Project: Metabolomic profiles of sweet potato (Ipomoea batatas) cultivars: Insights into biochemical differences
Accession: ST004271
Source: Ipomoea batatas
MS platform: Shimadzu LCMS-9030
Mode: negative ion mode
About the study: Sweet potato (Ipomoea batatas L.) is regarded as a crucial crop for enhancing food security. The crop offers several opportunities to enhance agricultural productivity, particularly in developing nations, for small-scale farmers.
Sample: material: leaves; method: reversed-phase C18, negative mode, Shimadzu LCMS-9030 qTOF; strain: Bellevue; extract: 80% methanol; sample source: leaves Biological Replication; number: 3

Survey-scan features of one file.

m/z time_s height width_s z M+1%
589.360 276 2.2e3 7 1 41
661.252 276 1.5e3 7 1 49
225.072 276 2.7e3 6 - -
513.009 276 1.9e3 9 - -
423.474 276 1.7e3 8 - -
423.849 276 1.4e3 1 - -
423.255 276 1.3e3 3 - -
423.309 276 1.2e3 2 - -
424.393 276 9.1e2 2 - -
481.211 277 9.3e2 2 - -
423.441 277 9.6e2 2 - -
519.318 277 1.7e3 5 - -
635.366 277 3.1e3 6 1 44
517.303 277 1.0e3 5 - -
598.280 277 9.9e2 5 - -
644.175 278 3.6e3 7 - -
678.244 278 1.0e3 4 - -
435.216 278 2.8e3 6 - -
281.137 278 2.0e3 5 - -
480.999 278 1.3e3 8 - -
583.327 278 1.2e3 8 - -
705.241 278 1.2e3 4 - -
423.209 278 1.1e3 2 - -
423.746 278 1.0e3 1 - -
575.253 278 9.6e2 5 - -
645.175 279 1.6e3 8 - -
888.418 279 1.3e3 4 - -
437.215 279 1.0e3 7 - -
423.165 279 2.7e3 5 - -
719.260 279 2.6e3 5 - -
515.248 279 9.1e2 5 - -
531.319 279 3.1e3 6 1 35
720.265 279 2.8e3 5 1 63
183.139 279 1.1e3 5 - -
889.420 279 1.0e3 4 - -
193.051 280 2.9e3 46 1 19
677.249 280 1.2e3 5 - -
313.016 280 1.0e3 2 - -
603.143 280 1.2e3 1 - -
693.351 280 3.8e3 6 - -
839.060 280 2.3e3 5 1 43
809.048 280 1.9e3 5 - -
415.011 281 3.3e3 7 - -
482.999 281 1.5e3 10 - -
297.978 281 9.4e2 1 - -
312.993 281 2.4e3 1 - -
694.354 281 1.7e3 6 - -
298.049 281 1.2e3 6 - -
213.240 281 1.2e3 1 - -
665.155 281 1.1e3 7 - -
810.052 281 1.0e3 4 - -
313.072 281 3.3e3 8 - -
450.988 281 1.1e3 6 - -
559.256 282 3.5e3 6 1 33
757.388 282 1.5e3 6 - -
909.158 282 1.9e3 7 - -
713.362 282 1.2e3 6 - -
625.257 282 1.4e3 7 - -
603.141 282 1.4e3 2 - -
647.394 282 1.4e3 9 - -
283.025 282 1.1e3 4 - -
745.249 282 9.7e2 14 - -
646.260 282 3.6e3 6 - -
313.002 282 2.5e3 3 - -
329.234 283 2.1e3 8 1 21
457.246 283 1.1e3 5 - -
463.089 283 1.7e3 34 - -
602.271 283 1.6e3 6 - -
585.197 284 1.9e3 6 1 42
661.191 284 9.3e2 5 - -
957.252 284 3.2e3 5 1 58
397.164 284 2.2e3 8 1 19
322.203 284 1.0e3 5 - -
393.159 285 3.3e3 3 - -
589.325 285 2.1e3 7 - -
727.229 285 3.0e3 9 1 42
650.281 285 1.6e3 13 - -
819.367 285 1.1e3 5 - -
557.171 285 2.5e3 7 - -
587.212 285 1.5e3 7 - -
590.329 285 9.4e2 3 - -
543.318 285 1.8e3 6 1 31
313.012 285 1.3e3 1 - -
567.259 285 9.3e2 6 - -
481.204 286 1.9e3 6 - -
670.258 286 1.2e3 6 - -
577.282 286 1.1e3 4 - -
558.174 286 9.7e2 5 - -
671.269 286 1.5e3 13 - -
531.226 286 1.1e3 11 - -
575.216 287 2.0e3 6 - -
208.143 287 9.8e2 5 - -
669.255 287 2.8e3 13 - -
733.328 287 9.2e2 6 - -
731.328 287 1.9e3 5 - -
741.357 288 1.9e3 5 1 37
597.249 288 1.3e3 5 - -
689.377 288 1.3e3 7 - -
661.248 288 1.3e3 5 - -
537.284 288 1.5e3 6 - -
603.144 288 9.1e2 2 - -
735.381 288 1.5e3 6 - -
547.313 288 1.1e3 6 - -
579.262 288 1.0e3 3 - -
577.275 289 9.2e2 2 - -
775.355 289 2.4e3 5 1 41
785.384 289 2.4e3 6 - -
733.367 289 1.8e3 7 - -
641.230 289 1.1e3 6 - -
539.215 289 1.7e3 5 1 44
591.339 289 1.6e3 4 - -
489.214 289 1.1e3 9 - -
447.260 289 1.0e3 6 - -
786.387 290 1.2e3 6 - -
609.259 290 1.0e3 8 - -
515.242 290 1.1e3 2 - -
453.214 290 1.0e3 7 - -
490.274 290 9.6e2 4 - -
871.421 291 2.3e3 6 1 46
593.355 291 1.7e3 6 - -
285.207 291 1.4e3 6 - -
581.273 292 1.7e3 9 - -
551.215 292 9.3e2 4 - -
239.129 292 1.3e3 5 - -
547.350 292 1.2e3 5 - -
777.358 292 1.1e3 2 - -
915.447 292 2.8e3 6 1 54
221.155 292 1.0e3 6 - -
538.738 292 3.3e3 5 2 47
516.724 292 1.4e3 4 - -
591.304 292 1.3e3 12 - -
541.315 293 1.3e3 6 - -
683.343 293 9.7e2 5 - -
537.103 293 3.2e3 39 - -
236.105 293 2.1e3 5 - -
287.223 293 1.9e3 6 - -
515.284 293 1.1e3 6 - -
516.224 294 1.5e3 6 - -
538.106 294 1.1e3 28 - -
294.179 294 2.7e3 5 - -
395.009 294 1.3e3 3 - -
663.268 294 1.2e3 7 - -
223.110 294 1.1e3 7 - -
589.288 295 1.1e3 12 - -
361.164 295 2.1e3 6 - -
321.138 295 2.2e3 6 1 28
413.196 295 1.4e3 5 - -
493.214 295 9.1e2 7 - -
395.009 298 1.1e3 5 - -
311.187 298 1.4e3 5 - -
488.387 298 9.6e2 1 - -
972.492 298 1.8e3 5 - -
583.217 299 3.0e3 6 1 31
453.226 299 1.2e3 6 - -
509.238 299 2.5e3 6 - -
993.470 299 2.5e3 4 1 58
463.255 299 2.0e3 6 - -
971.488 299 3.4e3 4 - -
488.375 299 1.3e3 1 - -
621.215 300 1.6e3 7 - -
543.199 300 1.1e3 6 - -
567.222 300 1.1e3 6 - -
515.249 300 1.1e3 3 - -
505.266 300 1.5e3 6 - -
490.265 300 1.1e3 6 - -
488.420 300 1.1e3 1 - -
649.286 300 1.9e3 7 1 50
441.250 300 1.7e3 6 - -
554.231 300 1.4e3 6 - -
585.166 300 1.2e3 6 - -
605.298 301 1.1e3 6 - -
487.391 301 3.6e3 5 - -
565.272 301 1.2e3 7 - -
479.205 302 1.0e3 7 - -
341.234 302 1.3e3 11 - -
727.241 303 1.9e3 6 1 58
437.214 304 1.6e3 6 - -
436.220 304 1.4e3 5 - -
571.314 305 9.6e2 7 - -
573.329 306 1.9e3 6 - -
737.362 307 1.8e3 12 1 47
604.286 309 2.0e3 6 1 33
595.335 309 1.9e3 5 - -
727.333 309 9.5e2 14 - -
691.356 309 1.0e3 11 - -
449.175 309 9.1e2 5 - -
669.255 309 1.3e3 5 - -
477.225 312 1.0e3 11 - -
251.165 312 1.7e3 6 - -
522.281 313 2.0e3 8 - -
611.309 314 1.0e3 7 - -
593.132 315 2.2e3 6 1 41
661.284 315 1.3e3 4 - -
523.291 316 2.7e3 6 - -
561.210 316 2.3e3 7 1 34
577.360 317 1.1e3 11 - -
549.105 317 2.3e3 5 - -
495.228 317 1.6e3 9 - -
563.272 317 9.5e2 5 - -
565.279 317 1.4e3 6 - -
561.272 317 3.5e3 6 - -
741.394 317 2.2e3 4 1 40
653.442 318 1.3e3 5 - -
733.346 318 1.1e3 6 - -
562.276 318 1.4e3 6 - -
749.417 318 1.2e3 4 - -
573.330 320 2.2e3 5 - -
594.268 321 9.1e2 12 - -
593.265 322 2.7e3 10 - -
471.261 322 1.1e3 7 - -
253.103 322 1.0e3 6 - -
576.311 323 1.1e3 6 - -
354.227 324 9.1e2 5 - -
575.308 324 2.6e3 12 - -
529.303 324 9.3e2 9 - -
377.195 325 1.1e3 5 - -
581.242 325 9.5e2 5 - -
469.222 327 1.5e3 5 - -
579.192 328 1.1e3 5 - -
479.265 328 1.4e3 3 - -
479.243 330 9.1e2 6 - -
450.258 331 2.3e3 5 - -
360.276 331 1.1e3 3 - -
471.238 331 1.0e3 4 - -
325.202 331 3.3e3 6 - -
505.282 331 1.5e3 6 - -
471.261 333 1.5e3 7 - -
447.135 337 1.7e3 6 - -
233.155 340 1.7e3 5 - -
311.223 340 1.3e3 5 - -
360.276 340 9.3e2 6 - -
463.202 341 1.8e3 7 - -
629.227 341 1.0e3 5 - -
651.248 342 1.7e3 6 - -
717.292 342 9.2e2 16 - -
291.197 343 1.4e3 6 1 27
693.336 344 1.2e3 6 - -
631.278 344 9.7e2 4 - -
659.202 345 9.4e2 5 - -
472.265 345 1.1e3 6 - -
471.261 346 3.5e3 5 - -
429.250 346 1.8e3 5 - -
221.155 346 1.1e3 5 - -
126.905 347 1.4e3 67 - -
533.290 347 1.3e3 9 - -
433.259 348 1.7e3 5 - -
447.252 348 9.1e2 4 - -
711.234 349 9.1e2 8 - -
577.360 350 2.9e3 6 - -
531.355 350 1.2e3 5 - -
578.364 351 1.0e3 6 - -
461.232 352 1.9e3 13 1 29
531.282 353 1.2e3 5 - -
707.351 354 2.3e3 5 1 41
315.254 355 1.2e3 6 - -
477.251 355 9.5e2 3 - -
695.351 357 1.5e3 5 1 44
737.376 357 1.2e3 5 1 67
269.132 358 1.1e3 8 - -
673.217 360 1.8e3 6 1 68
741.148 360 1.3e3 6 1 58
687.340 360 1.1e3 11 - -
361.200 361 2.5e3 6 - -
707.352 362 2.3e3 6 - -
494.285 363 3.6e3 6 - -
291.197 363 1.8e3 6 - -
708.355 363 1.2e3 5 - -
883.420 363 1.1e3 5 1 56
549.239 363 9.6e2 11 - -
720.354 363 2.0e3 7 - -
529.250 364 1.8e3 5 - -
464.274 364 1.7e3 5 - -
709.323 364 9.4e2 6 - -
593.208 364 1.1e3 7 - -
695.351 365 1.5e3 6 1 44
462.259 365 3.2e3 6 - -
250.145 365 2.4e3 5 1 23
625.234 365 9.7e2 6 - -
571.257 366 9.2e2 6 - -
627.212 366 1.9e3 5 1 52
315.254 367 1.2e3 5 - -
805.169 367 1.0e3 7 1 64
545.297 370 1.7e3 2 1 41
547.269 371 1.6e3 2 1 40
461.231 371 1.2e3 6 - -
819.184 371 1.0e3 3 1 80
463.248 371 1.4e3 9 - -
721.740 372 1.1e3 2 - -
713.483 372 1.4e3 2 - -
733.238 372 1.3e3 4 1 62
714.483 372 1.2e3 2 - -
677.159 372 1.0e3 7 - -
676.522 372 1.6e3 2 - -
724.133 372 1.5e3 6 - -
721.276 372 9.7e2 2 - -
676.291 372 9.4e2 2 - -
716.344 373 1.5e3 5 - -
713.522 373 1.0e3 7 - -
809.432 373 9.3e2 3 - -
765.393 373 2.2e3 15 - -
397.046 373 1.7e3 2 - -
675.236 373 1.4e3 3 - -
723.769 373 1.3e3 2 - -
808.492 373 1.3e3 2 - -
677.091 373 9.9e2 1 - -
712.554 373 9.7e2 1 - -
758.285 373 9.3e2 7 - -
739.361 373 2.9e3 7 - -
723.479 373 2.6e3 6 - -
808.447 373 2.0e3 4 - -
724.003 373 1.6e3 4 - -
725.457 373 1.1e3 6 - -
715.342 373 3.4e3 15 - -
722.093 373 3.4e3 6 - -
721.899 373 2.9e3 6 - -
723.655 373 2.3e3 14 2 69
724.653 373 1.0e3 6 - -
724.702 373 9.8e2 4 - -
676.316 373 9.4e2 2 - -
722.685 373 3.7e3 6 - -
721.867 373 3.2e3 3 1 72
723.741 373 3.0e3 6 2 56
722.905 373 2.1e3 3 - -
675.492 373 2.1e3 6 - -
807.454 373 1.7e3 6 - -
724.866 373 1.4e3 6 - -
808.598 373 1.3e3 1 - -
774.286 373 1.1e3 6 - -
725.536 373 9.9e2 3 - -
713.273 373 9.6e2 2 - -
792.306 373 9.2e2 15 - -
722.126 374 3.8e3 5 - -
722.813 374 3.0e3 6 - -
724.516 374 2.5e3 2 - -
723.831 374 2.1e3 6 3 76
743.347 374 1.7e3 15 - -
676.236 374 1.7e3 2 - -
675.264 374 1.4e3 2 - -
461.152 374 1.3e3 6 - -
676.029 374 1.1e3 2 - -
721.647 374 3.5e3 6 2 95
723.134 374 3.2e3 4 - -
712.507 374 2.1e3 2 - -
725.496 374 1.2e3 6 - -
722.842 374 2.7e3 5 - -
793.449 374 1.6e3 3 - -
758.347 374 1.5e3 16 - -
723.287 374 3.6e3 7 - -
713.487 374 1.7e3 2 - -
675.214 374 1.4e3 2 - -
723.942 374 1.1e3 7 - -
721.261 375 1.3e3 3 - -
676.552 375 1.7e3 4 - -
724.947 375 1.1e3 6 3 72
721.837 375 3.8e3 3 - -
807.480 375 3.2e3 1 - -
722.623 375 3.0e3 6 - -
724.268 375 2.2e3 2 - -
713.474 375 1.4e3 2 - -
841.326 375 1.3e3 20 - -
723.751 375 2.7e3 2 - -
796.304 375 1.7e3 16 - -
858.346 375 1.3e3 17 - -
675.251 375 1.2e3 2 - -
724.578 375 1.0e3 5 - -
675.292 375 9.1e2 2 3 150
808.467 375 2.1e3 2 - -
724.803 376 2.1e3 1 - -
724.527 376 1.7e3 3 2 61
677.132 376 1.5e3 3 - -
789.498 376 1.5e3 1 - -
793.432 376 1.5e3 3 - -
711.519 376 1.9e3 2 - -
983.562 376 1.0e3 5 1 61
711.482 376 2.7e3 3 - -
721.856 376 2.0e3 2 - -
724.038 376 1.8e3 3 - -
712.468 376 1.7e3 2 - -
713.500 376 1.3e3 2 - -
809.446 376 1.1e3 1 - -
793.464 376 9.3e2 2 - -
780.328 377 1.5e3 16 - -
789.515 377 1.4e3 2 - -
715.148 377 9.6e2 1 - -
807.492 377 2.3e3 4 - -
712.518 377 1.0e3 2 - -
808.458 377 1.5e3 2 - -
809.463 377 1.4e3 8 - -
675.234 377 1.2e3 3 - -
731.283 377 1.1e3 6 - -
861.285 377 9.7e2 18 - -
712.485 377 1.4e3 1 - -
676.513 377 2.2e3 2 - -
753.220 378 2.0e3 6 - -
724.253 378 1.6e3 3 - -
781.324 378 1.7e3 18 - -
295.228 378 1.6e3 3 1 24
721.657 378 1.3e3 2 - -
807.477 378 3.2e3 1 - -
754.223 378 1.1e3 5 - -
